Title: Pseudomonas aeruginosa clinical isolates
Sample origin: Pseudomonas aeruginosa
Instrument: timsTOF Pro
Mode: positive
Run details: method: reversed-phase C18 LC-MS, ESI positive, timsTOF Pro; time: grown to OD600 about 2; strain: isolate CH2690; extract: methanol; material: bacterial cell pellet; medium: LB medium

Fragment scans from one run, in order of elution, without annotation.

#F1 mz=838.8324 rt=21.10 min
> mz:836.7906 ab:9
> mz:497.9130 ab:8
> mz:430.9146 ab:43
> mz:362.9271 ab:37
> mz:360.9222 ab:12
> mz:298.1679 ab:8
> mz:294.9395 ab:10
> mz:226.9516 ab:78
> mz:176.0633 ab:9
> mz:158.9643 ab:15
> mz:156.9539 ab:63
> mz:92.9809 ab:10
> mz:90.9777 ab:100
> mz:75.0431 ab:12

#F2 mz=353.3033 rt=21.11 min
> mz:353.3026 ab:100
> mz:210.1096 ab:7
> mz:194.1156 ab:23
> mz:166.1168 ab:5
> mz:165.1125 ab:6
> mz:150.0891 ab:7
> mz:129.0766 ab:5
> mz:122.0573 ab:7
> mz:108.0408 ab:7
> mz:94.0265 ab:13
> mz:90.9762 ab:14
> mz:82.9454 ab:7
> mz:81.0179 ab:61
> mz:61.0095 ab:16

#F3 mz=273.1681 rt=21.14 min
> mz:273.1687 ab:100
> mz:188.0737 ab:11
> mz:186.0957 ab:12
> mz:175.0610 ab:20
> mz:172.0762 ab:32
> mz:160.0706 ab:14
> mz:159.0677 ab:33
> mz:158.0590 ab:19
> mz:146.0609 ab:28
> mz:143.0757 ab:17
> mz:130.0660 ab:18
> mz:120.0472 ab:12
> mz:80.9478 ab:12
> mz:79.0572 ab:18

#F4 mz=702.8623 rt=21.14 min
> mz:356.1295 ab:6
> mz:294.9341 ab:6
> mz:292.9259 ab:9
> mz:240.9150 ab:6
> mz:227.1263 ab:6
> mz:226.9521 ab:100
> mz:224.9419 ab:6
> mz:218.9174 ab:8
> mz:164.9194 ab:6
> mz:158.9642 ab:15
> mz:156.9541 ab:15
> mz:134.0177 ab:7
> mz:123.9402 ab:6
> mz:90.9771 ab:67

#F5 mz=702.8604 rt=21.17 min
> mz:384.1471 ab:5
> mz:362.9282 ab:9
> mz:360.9191 ab:5
> mz:292.9321 ab:9
> mz:226.9523 ab:100
> mz:184.9831 ab:5
> mz:177.0639 ab:4
> mz:170.9689 ab:5
> mz:165.1149 ab:4
> mz:158.9641 ab:24
> mz:156.9544 ab:9
> mz:142.9370 ab:9
> mz:90.9767 ab:52
> mz:59.0479 ab:6

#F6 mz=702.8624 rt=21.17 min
> mz:563.5009 ab:7
> mz:294.9352 ab:10
> mz:292.9303 ab:14
> mz:290.9193 ab:7
> mz:227.9661 ab:7
> mz:226.9534 ab:65
> mz:164.9202 ab:9
> mz:158.9660 ab:17
> mz:156.9564 ab:11
> mz:135.0828 ab:7
> mz:133.0856 ab:11
> mz:103.0362 ab:7
> mz:90.9767 ab:100
> mz:89.0625 ab:9

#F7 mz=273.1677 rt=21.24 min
> mz:273.1660 ab:100
> mz:175.0631 ab:20
> mz:173.0760 ab:13
> mz:172.0774 ab:54
> mz:159.0694 ab:29
> mz:158.9528 ab:19
> mz:158.0604 ab:16
> mz:147.0678 ab:19
> mz:144.0482 ab:8
> mz:131.0750 ab:18
> mz:121.1000 ab:18
> mz:120.0452 ab:15
> mz:93.0552 ab:14
> mz:80.9464 ab:24

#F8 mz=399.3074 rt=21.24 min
> mz:399.3093 ab:100
> mz:382.3400 ab:8
> mz:330.2477 ab:8
> mz:320.2378 ab:8
> mz:210.1118 ab:6
> mz:198.1274 ab:6
> mz:174.1296 ab:7
> mz:149.0221 ab:6
> mz:122.0598 ab:8
> mz:121.0645 ab:9
> mz:102.1300 ab:7
> mz:94.0283 ab:7
> mz:81.0193 ab:14
> mz:80.9470 ab:16

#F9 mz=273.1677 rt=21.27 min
> mz:273.1677 ab:100
> mz:175.0620 ab:16
> mz:173.0842 ab:8
> mz:172.0759 ab:25
> mz:159.0673 ab:51
> mz:158.0603 ab:12
> mz:157.0867 ab:7
> mz:147.0716 ab:21
> mz:146.0585 ab:7
> mz:145.0531 ab:4
> mz:132.0799 ab:6
> mz:130.0668 ab:15
> mz:120.0453 ab:10

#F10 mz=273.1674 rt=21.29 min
> mz:273.1679 ab:100
> mz:186.0930 ab:8
> mz:173.0819 ab:11
> mz:172.0770 ab:13
> mz:168.0744 ab:9
> mz:160.0710 ab:9
> mz:159.0679 ab:18
> mz:146.0600 ab:24
> mz:144.0457 ab:7
> mz:130.0659 ab:17
> mz:129.0603 ab:8
> mz:116.0505 ab:7
> mz:90.9673 ab:9
> mz:80.9456 ab:6

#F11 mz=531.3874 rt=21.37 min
> mz:531.3874 ab:100
> mz:414.2706 ab:5
> mz:413.2706 ab:5
> mz:376.3031 ab:7
> mz:277.0996 ab:8
> mz:240.1788 ab:8
> mz:235.1315 ab:9
> mz:226.9514 ab:5
> mz:210.0934 ab:8
> mz:174.9266 ab:5
> mz:172.1152 ab:7
> mz:158.9679 ab:7
> mz:153.0533 ab:7
> mz:90.9761 ab:8

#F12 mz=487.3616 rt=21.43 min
> mz:487.3614 ab:100
> mz:290.9158 ab:6
> mz:280.1279 ab:6
> mz:226.9509 ab:12
> mz:224.9427 ab:18
> mz:216.9236 ab:12
> mz:214.9148 ab:10
> mz:176.0726 ab:6
> mz:172.1193 ab:6
> mz:156.9563 ab:7
> mz:94.0266 ab:13
> mz:90.9770 ab:14
> mz:81.0185 ab:9
> mz:80.9480 ab:17

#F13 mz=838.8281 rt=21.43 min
> mz:433.7834 ab:11
> mz:430.9152 ab:25
> mz:428.9038 ab:9
> mz:362.9259 ab:40
> mz:294.9407 ab:26
> mz:292.9293 ab:18
> mz:266.8711 ab:11
> mz:226.9532 ab:100
> mz:216.9205 ab:15
> mz:177.0678 ab:10
> mz:158.9650 ab:42
> mz:156.9535 ab:47
> mz:140.9615 ab:10
> mz:90.9770 ab:78

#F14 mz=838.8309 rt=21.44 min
> mz:438.2798 ab:7
> mz:430.9099 ab:23
> mz:428.8996 ab:10
> mz:387.1879 ab:9
> mz:362.9271 ab:22
> mz:360.9169 ab:8
> mz:294.9406 ab:11
> mz:226.9520 ab:100
> mz:224.9427 ab:12
> mz:158.9641 ab:36
> mz:156.9552 ab:26
> mz:101.0713 ab:8
> mz:90.9768 ab:93
> mz:69.0686 ab:8

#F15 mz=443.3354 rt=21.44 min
> mz:443.3359 ab:100
> mz:402.2922 ab:7
> mz:338.1756 ab:7
> mz:333.1253 ab:8
> mz:216.1844 ab:10
> mz:170.9695 ab:11
> mz:163.1327 ab:6
> mz:158.9608 ab:7
> mz:106.9498 ab:8
> mz:81.0707 ab:16

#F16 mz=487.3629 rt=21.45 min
> mz:487.3602 ab:100
> mz:282.9093 ab:10
> mz:230.1880 ab:9
> mz:226.9513 ab:13
> mz:224.9431 ab:14
> mz:216.9230 ab:32
> mz:208.0975 ab:10
> mz:194.1139 ab:23
> mz:171.1107 ab:11
> mz:165.1131 ab:20
> mz:156.9552 ab:16
> mz:90.9783 ab:48
> mz:81.0182 ab:35
> mz:80.9482 ab:16

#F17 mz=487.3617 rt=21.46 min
> mz:487.3614 ab:100
> mz:282.9024 ab:6
> mz:238.1013 ab:5
> mz:226.9507 ab:18
> mz:224.9419 ab:14
> mz:216.9240 ab:12
> mz:216.0606 ab:8
> mz:210.1103 ab:6
> mz:184.9828 ab:6
> mz:165.1126 ab:7
> mz:158.9635 ab:10
> mz:156.9527 ab:12
> mz:82.9440 ab:5
> mz:80.9480 ab:13

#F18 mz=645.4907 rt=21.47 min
> mz:645.4917 ab:100
> mz:643.4770 ab:6
> mz:615.3260 ab:5
> mz:373.1892 ab:5
> mz:362.2836 ab:5
> mz:315.1927 ab:5
> mz:286.2552 ab:6
> mz:175.1073 ab:8
> mz:170.0954 ab:5
> mz:133.0866 ab:6
> mz:132.0831 ab:6
> mz:82.9439 ab:5
> mz:71.0839 ab:8
> mz:55.0555 ab:7

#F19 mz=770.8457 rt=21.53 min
> mz:362.9252 ab:12
> mz:294.9392 ab:14
> mz:292.9305 ab:7
> mz:287.1865 ab:7
> mz:241.0491 ab:8
> mz:227.9602 ab:10
> mz:226.9520 ab:82
> mz:195.0026 ab:26
> mz:179.0045 ab:8
> mz:174.9367 ab:7
> mz:170.9692 ab:7
> mz:158.9639 ab:24
> mz:156.9543 ab:20
> mz:90.9769 ab:100

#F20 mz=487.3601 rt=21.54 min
> mz:487.3600 ab:100
> mz:428.3338 ab:8
> mz:292.9327 ab:11
> mz:226.9523 ab:27
> mz:224.9432 ab:11
> mz:216.9228 ab:22
> mz:211.1218 ab:8
> mz:194.1133 ab:7
> mz:158.9628 ab:12
> mz:156.9531 ab:15
> mz:90.9761 ab:26
> mz:81.0192 ab:21
> mz:80.9477 ab:21
> mz:59.0589 ab:10

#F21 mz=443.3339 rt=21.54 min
> mz:443.3333 ab:100
> mz:441.3560 ab:8
> mz:375.3240 ab:5
> mz:311.1769 ab:9
> mz:286.2514 ab:9
> mz:224.1398 ab:6
> mz:190.0842 ab:7
> mz:172.9748 ab:5
> mz:170.9724 ab:13
> mz:169.0687 ab:8
> mz:162.0484 ab:8
> mz:101.0732 ab:7
> mz:80.9477 ab:7
> mz:59.0597 ab:7

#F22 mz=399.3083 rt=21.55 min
> mz:399.3078 ab:100
> mz:246.1270 ab:6
> mz:209.1319 ab:12
> mz:172.9653 ab:6
> mz:165.1110 ab:6
> mz:156.9569 ab:6
> mz:150.0893 ab:6
> mz:141.0620 ab:10
> mz:135.0993 ab:8
> mz:95.0863 ab:7
> mz:90.9762 ab:6
> mz:82.0205 ab:8
> mz:81.0203 ab:8
> mz:59.0598 ab:11

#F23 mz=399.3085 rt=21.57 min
> mz:399.3081 ab:100
> mz:313.2170 ab:5
> mz:234.1856 ab:9
> mz:202.1589 ab:6
> mz:200.1398 ab:5
> mz:194.1147 ab:9
> mz:166.1186 ab:6
> mz:158.9666 ab:6
> mz:149.0981 ab:8
> mz:142.9424 ab:5
> mz:140.9561 ab:8
> mz:135.1059 ab:6
> mz:81.0182 ab:29
> mz:59.0589 ab:7

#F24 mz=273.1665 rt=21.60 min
> mz:273.1689 ab:100
> mz:258.1297 ab:5
> mz:231.1338 ab:5
> mz:176.0685 ab:8
> mz:175.0655 ab:7
> mz:173.1010 ab:9
> mz:173.0784 ab:5
> mz:172.0762 ab:24
> mz:166.0409 ab:6
> mz:160.0735 ab:6
> mz:159.0679 ab:31
> mz:147.0672 ab:13
> mz:130.0644 ab:12
> mz:46.9854 ab:8

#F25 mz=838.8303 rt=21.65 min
> mz:836.5773 ab:8
> mz:498.9017 ab:9
> mz:430.9145 ab:23
> mz:362.9265 ab:22
> mz:294.9400 ab:15
> mz:292.9298 ab:11
> mz:246.1243 ab:7
> mz:226.9518 ab:100
> mz:224.9389 ab:8
> mz:184.9860 ab:11
> mz:161.1317 ab:8
> mz:158.9648 ab:31
> mz:156.9542 ab:17
> mz:90.9770 ab:75

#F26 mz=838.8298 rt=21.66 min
> mz:837.0631 ab:8
> mz:566.8849 ab:9
> mz:496.8932 ab:7
> mz:430.9174 ab:33
> mz:428.9051 ab:11
> mz:410.0676 ab:8
> mz:362.9266 ab:31
> mz:360.9170 ab:8
> mz:294.9357 ab:17
> mz:226.9515 ab:70
> mz:164.9176 ab:8
> mz:158.9634 ab:31
> mz:156.9559 ab:15
> mz:90.9770 ab:100

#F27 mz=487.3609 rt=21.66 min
> mz:487.3616 ab:100
> mz:226.9949 ab:6
> mz:226.9514 ab:26
> mz:225.1516 ab:9
> mz:216.9220 ab:27
> mz:194.1169 ab:23
> mz:176.0997 ab:7
> mz:166.1149 ab:6
> mz:165.1147 ab:8
> mz:160.0785 ab:7
> mz:158.9639 ab:28
> mz:90.9765 ab:54
> mz:81.0178 ab:15
> mz:80.9496 ab:14

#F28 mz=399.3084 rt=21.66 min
> mz:399.3073 ab:100
> mz:359.1819 ab:6
> mz:340.2053 ab:6
> mz:195.0053 ab:6
> mz:174.1257 ab:8
> mz:165.1122 ab:9
> mz:156.9556 ab:15
> mz:142.9413 ab:16
> mz:114.0570 ab:7
> mz:106.0651 ab:7
> mz:94.0269 ab:8
> mz:90.9836 ab:6
> mz:83.0227 ab:11
> mz:81.0161 ab:8

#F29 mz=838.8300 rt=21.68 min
> mz:498.9008 ab:14
> mz:430.9129 ab:27
> mz:362.9247 ab:25
> mz:294.9355 ab:9
> mz:292.9331 ab:12
> mz:280.1934 ab:6
> mz:226.9520 ab:38
> mz:224.9400 ab:9
> mz:164.9200 ab:9
> mz:158.9637 ab:48
> mz:156.9544 ab:40
> mz:142.9405 ab:8
> mz:91.9811 ab:11
> mz:90.9770 ab:100

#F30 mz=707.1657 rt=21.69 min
> mz:707.1655 ab:100
> mz:298.0266 ab:1
> mz:242.9257 ab:2
> mz:232.8980 ab:3
> mz:227.9607 ab:1
> mz:226.9499 ab:3
> mz:209.0288 ab:1
> mz:175.0341 ab:1
> mz:174.9367 ab:2
> mz:172.9273 ab:2
> mz:162.0490 ab:2
> mz:158.9642 ab:4
> mz:98.9189 ab:2
> mz:90.9770 ab:5

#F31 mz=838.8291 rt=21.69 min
> mz:430.9337 ab:5
> mz:430.9138 ab:23
> mz:364.9364 ab:5
> mz:362.9268 ab:27
> mz:294.9392 ab:18
> mz:292.9281 ab:10
> mz:242.9270 ab:7
> mz:226.9515 ab:73
> mz:181.9497 ab:6
> mz:158.9634 ab:20
> mz:156.9543 ab:32
> mz:90.9764 ab:100
> mz:69.0741 ab:5
> mz:62.9807 ab:4

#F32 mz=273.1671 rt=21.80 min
> mz:273.1675 ab:100
> mz:270.1827 ab:8
> mz:196.1100 ab:10
> mz:186.0919 ab:21
> mz:173.0787 ab:8
> mz:172.0753 ab:30
> mz:160.0769 ab:8
> mz:159.0680 ab:35
> mz:147.0724 ab:13
> mz:121.0486 ab:6
> mz:120.0457 ab:7
> mz:92.0481 ab:10
> mz:90.9761 ab:10
> mz:67.0527 ab:6

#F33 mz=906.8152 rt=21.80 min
> mz:430.9146 ab:17
> mz:428.9081 ab:6
> mz:362.9272 ab:29
> mz:242.9283 ab:11
> mz:226.9529 ab:53
> mz:200.9513 ab:6
> mz:184.9857 ab:13
> mz:162.0487 ab:7
> mz:158.9639 ab:33
> mz:158.9492 ab:7
> mz:156.9528 ab:14
> mz:106.9547 ab:7
> mz:91.9792 ab:10
> mz:90.9768 ab:100

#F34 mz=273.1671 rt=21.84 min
> mz:273.1678 ab:100
> mz:232.1661 ab:10
> mz:185.0796 ab:10
> mz:173.0799 ab:14
> mz:172.0745 ab:55
> mz:160.0710 ab:23
> mz:159.0691 ab:6
> mz:158.0610 ab:7
> mz:157.0520 ab:8
> mz:149.0735 ab:15
> mz:130.0662 ab:17
> mz:120.0457 ab:15
> mz:95.0519 ab:11
> mz:91.0557 ab:9

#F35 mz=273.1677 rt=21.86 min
> mz:273.1675 ab:100
> mz:259.2778 ab:8
> mz:174.0716 ab:6
> mz:172.0746 ab:16
> mz:159.0685 ab:49
> mz:147.0658 ab:13
> mz:143.0735 ab:10
> mz:140.0768 ab:9
> mz:130.0661 ab:15
> mz:120.0433 ab:11
> mz:94.0586 ab:8
> mz:80.9480 ab:10
> mz:72.0821 ab:8
> mz:62.9806 ab:7

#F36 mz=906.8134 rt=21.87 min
> mz:498.9012 ab:9
> mz:496.8835 ab:7
> mz:430.9167 ab:12
> mz:428.9044 ab:14
> mz:362.9265 ab:28
> mz:242.9262 ab:8
> mz:226.9516 ab:62
> mz:224.9407 ab:7
> mz:216.9249 ab:7
> mz:194.1155 ab:7
> mz:184.9850 ab:10
> mz:158.9644 ab:23
> mz:156.9547 ab:30
> mz:90.9764 ab:100

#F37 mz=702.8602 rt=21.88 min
> mz:700.6868 ab:4
> mz:496.8962 ab:4
> mz:362.9271 ab:6
> mz:294.9392 ab:10
> mz:292.9280 ab:13
> mz:227.9539 ab:5
> mz:226.9514 ab:100
> mz:224.9439 ab:5
> mz:158.9645 ab:19
> mz:158.9519 ab:4
> mz:156.9534 ab:14
> mz:90.9765 ab:56
> mz:89.0600 ab:4

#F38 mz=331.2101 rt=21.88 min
> mz:331.2104 ab:100
> mz:302.1777 ab:5
> mz:268.2065 ab:3
> mz:230.1145 ab:8
> mz:207.1023 ab:5
> mz:198.0861 ab:6
> mz:171.1063 ab:7
> mz:158.0932 ab:11
> mz:155.1070 ab:5
> mz:130.0660 ab:6
> mz:121.0468 ab:9
> mz:120.0417 ab:6
> mz:118.0876 ab:10
> mz:98.9855 ab:9

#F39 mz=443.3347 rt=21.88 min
> mz:443.3351 ab:100
> mz:441.2980 ab:5
> mz:340.3058 ab:5
> mz:276.9083 ab:5
> mz:238.9568 ab:5
> mz:231.0572 ab:4
> mz:174.1206 ab:5
> mz:172.9296 ab:7
> mz:171.0047 ab:5
> mz:170.9635 ab:8
> mz:147.1040 ab:6
> mz:101.0710 ab:7
> mz:90.9774 ab:6
> mz:80.9456 ab:6

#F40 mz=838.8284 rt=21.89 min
> mz:836.7830 ab:5
> mz:496.8893 ab:6
> mz:430.9128 ab:15
> mz:362.9275 ab:23
> mz:292.9301 ab:17
> mz:232.0921 ab:5
> mz:226.9518 ab:87
> mz:164.9208 ab:7
> mz:158.9648 ab:18
> mz:156.9537 ab:30
> mz:129.9886 ab:7
> mz:106.9514 ab:6
> mz:90.9766 ab:100
> mz:57.0692 ab:7

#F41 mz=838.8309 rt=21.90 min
> mz:496.8907 ab:8
> mz:430.9175 ab:22
> mz:428.9032 ab:9
> mz:362.9250 ab:19
> mz:292.9298 ab:17
> mz:226.9725 ab:7
> mz:226.9514 ab:75
> mz:178.9829 ab:6
> mz:158.9641 ab:30
> mz:156.9560 ab:15
> mz:128.9553 ab:8
> mz:120.0014 ab:7
> mz:104.9955 ab:7
> mz:90.9769 ab:100

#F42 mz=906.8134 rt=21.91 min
> mz:498.9036 ab:9
> mz:430.9140 ab:35
> mz:428.9085 ab:8
> mz:362.9269 ab:41
> mz:360.9310 ab:6
> mz:341.1974 ab:6
> mz:294.9379 ab:13
> mz:292.9299 ab:10
> mz:230.9328 ab:5
> mz:226.9527 ab:90
> mz:158.9652 ab:37
> mz:156.9555 ab:26
> mz:142.9388 ab:10
> mz:90.9766 ab:100

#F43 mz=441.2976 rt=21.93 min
> mz:441.3007 ab:100
> mz:401.2861 ab:18
> mz:316.1624 ab:15
> mz:315.1604 ab:21
> mz:300.2719 ab:16
> mz:238.9556 ab:14
> mz:229.1794 ab:14
> mz:211.1306 ab:12
> mz:190.0001 ab:12
> mz:172.1130 ab:12
> mz:170.9715 ab:12
> mz:156.9571 ab:18
> mz:121.0901 ab:13
> mz:90.9747 ab:17

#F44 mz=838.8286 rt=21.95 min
> mz:430.9130 ab:18
> mz:428.9048 ab:7
> mz:362.9279 ab:37
> mz:360.9153 ab:11
> mz:294.9391 ab:9
> mz:226.9522 ab:78
> mz:224.9443 ab:7
> mz:216.9232 ab:9
> mz:164.9211 ab:11
> mz:158.9638 ab:29
> mz:158.0975 ab:7
> mz:156.9556 ab:21
> mz:90.9767 ab:100
> mz:62.9818 ab:11

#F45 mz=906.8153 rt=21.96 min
> mz:564.8808 ab:7
> mz:430.9126 ab:27
> mz:362.9292 ab:25
> mz:294.9404 ab:14
> mz:292.9291 ab:11
> mz:226.9529 ab:47
> mz:192.0386 ab:7
> mz:182.0890 ab:8
> mz:165.1136 ab:8
> mz:164.0313 ab:7
> mz:159.9686 ab:15
> mz:158.9645 ab:27
> mz:156.9557 ab:25
> mz:90.9770 ab:100

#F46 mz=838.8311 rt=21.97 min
> mz:430.9196 ab:8
> mz:428.9031 ab:14
> mz:369.1432 ab:5
> mz:362.9276 ab:20
> mz:294.9410 ab:11
> mz:292.9303 ab:11
> mz:227.9560 ab:10
> mz:226.9525 ab:44
> mz:224.9433 ab:6
> mz:158.9650 ab:14
> mz:156.9549 ab:11
> mz:90.9768 ab:100

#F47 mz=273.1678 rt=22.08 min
> mz:273.1667 ab:100
> mz:264.1529 ab:13
> mz:189.0788 ab:16
> mz:188.0693 ab:10
> mz:180.0536 ab:10
> mz:173.0780 ab:17
> mz:172.0754 ab:33
> mz:159.0811 ab:10
> mz:159.0675 ab:23
> mz:130.0655 ab:27
> mz:90.9760 ab:15
> mz:80.9494 ab:11
> mz:79.0527 ab:13
> mz:59.0470 ab:10

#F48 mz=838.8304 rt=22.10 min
> mz:498.9003 ab:7
> mz:431.9189 ab:6
> mz:430.9128 ab:21
> mz:428.8996 ab:7
> mz:362.9288 ab:34
> mz:294.9426 ab:9
> mz:292.9291 ab:11
> mz:226.9518 ab:62
> mz:224.9431 ab:6
> mz:158.9650 ab:14
> mz:158.9494 ab:6
> mz:156.9543 ab:15
> mz:142.9379 ab:6
> mz:90.9766 ab:100

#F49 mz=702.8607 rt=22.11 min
> mz:700.6746 ab:5
> mz:362.9255 ab:8
> mz:292.9334 ab:8
> mz:227.9549 ab:6
> mz:226.9514 ab:100
> mz:224.9419 ab:5
> mz:158.9641 ab:14
> mz:156.9551 ab:8
> mz:101.0723 ab:5
> mz:90.9769 ab:59

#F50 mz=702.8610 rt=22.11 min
> mz:362.9275 ab:12
> mz:294.9407 ab:8
> mz:292.9277 ab:8
> mz:227.9576 ab:6
> mz:226.9520 ab:100
> mz:158.9653 ab:16
> mz:156.9554 ab:6
> mz:90.9763 ab:85

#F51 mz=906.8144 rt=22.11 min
> mz:598.9034 ab:8
> mz:433.0466 ab:7
> mz:430.9149 ab:26
> mz:428.8993 ab:17
> mz:362.9272 ab:32
> mz:360.9193 ab:7
> mz:292.9295 ab:10
> mz:227.9551 ab:9
> mz:226.9520 ab:66
> mz:162.0492 ab:8
> mz:158.9649 ab:62
> mz:158.9539 ab:10
> mz:156.9540 ab:29
> mz:90.9768 ab:100

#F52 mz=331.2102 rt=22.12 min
> mz:331.2083 ab:100
> mz:301.1660 ab:7
> mz:300.1767 ab:10
> mz:258.1234 ab:12
> mz:194.1168 ab:7
> mz:171.1060 ab:25
> mz:158.0966 ab:10
> mz:146.0601 ab:12
> mz:144.0831 ab:7
> mz:128.9517 ab:7
> mz:109.1011 ab:10

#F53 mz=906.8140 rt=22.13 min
> mz:566.8917 ab:7
> mz:498.9050 ab:13
> mz:496.8932 ab:11
> mz:430.9148 ab:24
> mz:428.9040 ab:14
> mz:362.9260 ab:49
> mz:301.0298 ab:7
> mz:226.9527 ab:100
> mz:218.9164 ab:7
> mz:184.9850 ab:6
> mz:158.9636 ab:19
> mz:156.9546 ab:31
> mz:101.0718 ab:7
> mz:90.9767 ab:95

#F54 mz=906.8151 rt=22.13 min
> mz:496.8881 ab:12
> mz:430.9149 ab:16
> mz:363.9307 ab:5
> mz:362.9258 ab:21
> mz:308.9072 ab:5
> mz:294.9384 ab:8
> mz:292.9283 ab:6
> mz:230.9256 ab:5
> mz:226.9525 ab:63
> mz:161.0695 ab:5
> mz:158.9642 ab:30
> mz:156.9545 ab:22
> mz:124.9370 ab:5
> mz:90.9769 ab:100

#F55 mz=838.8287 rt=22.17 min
> mz:836.7944 ab:5
> mz:498.9080 ab:6
> mz:430.9122 ab:39
> mz:428.9117 ab:6
> mz:362.9271 ab:46
> mz:292.9282 ab:11
> mz:226.9516 ab:100
> mz:224.9401 ab:12
> mz:176.0678 ab:5
> mz:158.9678 ab:9
> mz:156.9546 ab:35
> mz:101.0710 ab:8
> mz:90.9769 ab:100
> mz:59.0633 ab:6

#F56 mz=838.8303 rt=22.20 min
> mz:498.9214 ab:5
> mz:498.9014 ab:9
> mz:430.9158 ab:31
> mz:362.9259 ab:27
> mz:294.9403 ab:8
> mz:292.9308 ab:8
> mz:232.0908 ab:8
> mz:227.9568 ab:7
> mz:226.9523 ab:69
> mz:224.9396 ab:8
> mz:158.9634 ab:15
> mz:156.9545 ab:15
> mz:101.0729 ab:6
> mz:90.9767 ab:100

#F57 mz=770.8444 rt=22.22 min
> mz:768.7263 ab:13
> mz:441.2969 ab:14
> mz:430.9147 ab:13
> mz:362.9288 ab:17
> mz:292.9285 ab:12
> mz:226.9511 ab:100
> mz:194.1169 ab:16
> mz:165.1125 ab:29
> mz:158.9643 ab:21
> mz:158.9514 ab:8
> mz:157.9579 ab:9
> mz:156.9561 ab:25
> mz:90.9770 ab:95
> mz:81.0183 ab:13

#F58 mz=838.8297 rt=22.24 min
> mz:836.6486 ab:7
> mz:496.8875 ab:6
> mz:430.9165 ab:12
> mz:362.9282 ab:29
> mz:294.9377 ab:18
> mz:292.9290 ab:19
> mz:226.9519 ab:100
> mz:224.9428 ab:11
> mz:194.1166 ab:9
> mz:184.8914 ab:7
> mz:162.0527 ab:6
> mz:158.9644 ab:39
> mz:156.9540 ab:28
> mz:90.9771 ab:95

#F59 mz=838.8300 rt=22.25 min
> mz:566.8882 ab:7
> mz:498.9043 ab:9
> mz:430.9131 ab:23
> mz:362.9276 ab:36
> mz:294.9399 ab:6
> mz:292.9270 ab:18
> mz:227.9556 ab:5
> mz:226.9526 ab:90
> mz:162.0483 ab:6
> mz:158.9651 ab:34
> mz:156.9546 ab:33
> mz:106.9485 ab:6
> mz:101.0710 ab:9
> mz:90.9766 ab:100

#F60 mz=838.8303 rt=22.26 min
> mz:498.9021 ab:6
> mz:496.8914 ab:10
> mz:430.9167 ab:25
> mz:363.1938 ab:5
> mz:362.9277 ab:29
> mz:294.9380 ab:14
> mz:292.9291 ab:22
> mz:226.9528 ab:88
> mz:175.0320 ab:5
> mz:158.9639 ab:17
> mz:158.9472 ab:6
> mz:156.9551 ab:17
> mz:101.0715 ab:8
> mz:90.9770 ab:100
